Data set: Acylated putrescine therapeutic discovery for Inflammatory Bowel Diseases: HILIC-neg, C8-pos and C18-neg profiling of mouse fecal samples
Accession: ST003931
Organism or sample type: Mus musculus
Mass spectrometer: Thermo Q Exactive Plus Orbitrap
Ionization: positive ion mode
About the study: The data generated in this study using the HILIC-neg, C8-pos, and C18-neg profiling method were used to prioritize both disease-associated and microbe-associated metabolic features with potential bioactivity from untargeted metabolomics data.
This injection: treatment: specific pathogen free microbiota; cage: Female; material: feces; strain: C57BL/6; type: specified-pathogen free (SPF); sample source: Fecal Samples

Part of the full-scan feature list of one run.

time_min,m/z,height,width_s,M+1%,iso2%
10.47,817.611,7.1e5,5,70,-
10.47,584.468,6.4e5,7,24,9
10.48,1022.764,1.6e6,5,58,22
10.48,813.659,3.6e5,5,-,-
10.49,664.661,1.4e6,4,51,-
10.49,690.582,7.0e5,4,48,15
10.49,812.656,5.1e5,5,-,-
10.53,612.594,5.8e5,4,45,-
10.54,678.676,5.7e5,5,54,-
10.54,700.659,5.4e5,6,48,-
10.54,886.751,5.7e5,5,64,-
10.54,891.706,3.3e5,5,67,-
10.57,564.572,5.2e5,5,-,-
10.57,555.512,1.4e6,5,37,8
10.58,533.530,5.8e5,5,-,-
10.58,919.737,4.7e5,7,63,22
10.59,914.782,3.6e5,9,-,-
10.59,870.726,4.7e5,4,-,-
10.60,864.766,6.8e5,4,57,20
10.60,638.588,4.2e5,4,52,-
10.61,869.722,7.7e5,4,-,-
10.61,581.527,7.8e5,6,43,9
10.61,590.588,3.4e5,6,43,-
10.64,702.674,1.1e6,4,51,12
10.64,680.692,1.8e6,4,46,14
10.64,836.656,8.3e5,4,64,20
10.65,1036.780,1.5e6,5,66,24
10.65,841.611,8.8e5,4,62,19
10.66,576.572,1.4e6,7,43,-
10.67,832.241,1.9e6,3,84,70
10.67,666.583,6.4e5,4,44,10
10.69,678.677,1.7e6,4,45,-
10.69,700.659,6.8e5,4,43,-
10.69,722.667,3.5e5,4,49,-
10.69,727.623,5.0e5,3,45,14
10.70,895.737,9.3e5,4,55,22
10.70,890.782,7.6e5,4,67,23
10.73,551.425,5.0e5,28,40,-
10.75,917.722,4.9e5,5,61,-
10.75,912.766,7.3e5,5,62,-
10.76,661.611,4.5e5,4,54,-
10.76,639.629,3.5e5,4,46,-
10.77,826.672,1.0e6,4,60,20
10.77,833.585,6.8e5,3,52,23
10.86,715.600,3.9e5,7,60,-
10.86,687.627,3.6e5,5,-,-
10.86,397.383,3.4e5,8,33,-
10.87,766.651,4.1e5,4,58,-
10.88,552.572,5.2e5,5,43,10
10.88,771.606,3.8e5,4,-,-
10.88,830.758,3.5e5,6,55,18
10.89,888.766,4.7e5,4,58,-
10.89,893.722,3.8e5,4,62,-
10.89,640.603,3.4e5,4,50,-
10.94,408.309,6.6e5,99,-,-
10.94,361.327,6.4e5,92,-,-
10.94,449.154,4.7e5,98,-,-
10.97,789.595,4.2e5,3,58,-
10.97,773.621,1.4e6,3,55,17
10.98,768.666,1.7e6,4,60,18
10.98,740.677,6.1e5,4,49,-
11.00,841.610,1.7e6,7,63,18
11.00,578.588,7.4e5,6,44,10
11.00,914.781,4.5e5,4,78,28
11.00,837.659,1.1e6,5,33,-
11.02,840.603,3.7e5,7,-,-
11.02,713.551,3.4e5,4,60,23
11.02,535.379,3.8e5,4,38,-
11.02,645.488,3.2e5,4,50,26
11.03,836.655,1.7e6,5,-,-
11.03,854.681,6.8e5,5,-,-
11.03,853.682,6.6e5,5,-,-
11.04,399.252,3.2e5,6,32,-
11.06,897.695,1.5e6,4,68,23
11.06,369.352,3.3e5,1,-,-
11.11,857.586,3.8e5,4,55,-
11.12,882.735,1.7e6,3,71,24
11.12,887.690,1.5e6,4,70,24
11.13,689.643,6.3e5,4,-,-
11.14,667.661,3.9e5,4,53,-
11.15,711.606,9.3e5,6,56,16
11.15,409.383,7.8e5,5,33,-
11.16,278.246,3.4e5,25,-,-
11.18,931.794,3.3e5,5,65,24
11.19,873.695,8.9e5,4,62,22
11.19,906.261,1.3e6,3,82,77
11.19,868.740,1.3e6,4,60,22
11.20,306.277,5.5e5,25,-,-
11.26,330.337,6.6e5,60,-,-
11.29,768.708,8.0e5,5,56,17
11.31,844.740,1.2e6,4,58,18
11.31,856.741,5.2e5,3,59,-
11.32,849.696,6.4e5,4,60,18
11.32,687.606,3.3e5,5,61,18
11.32,861.695,3.2e5,3,59,-
11.34,882.756,3.4e5,4,64,47
11.38,706.650,1.9e6,4,54,-
11.38,711.606,9.5e5,3,53,-
11.38,720.666,3.5e5,3,52,-
11.39,606.619,3.8e5,5,44,-
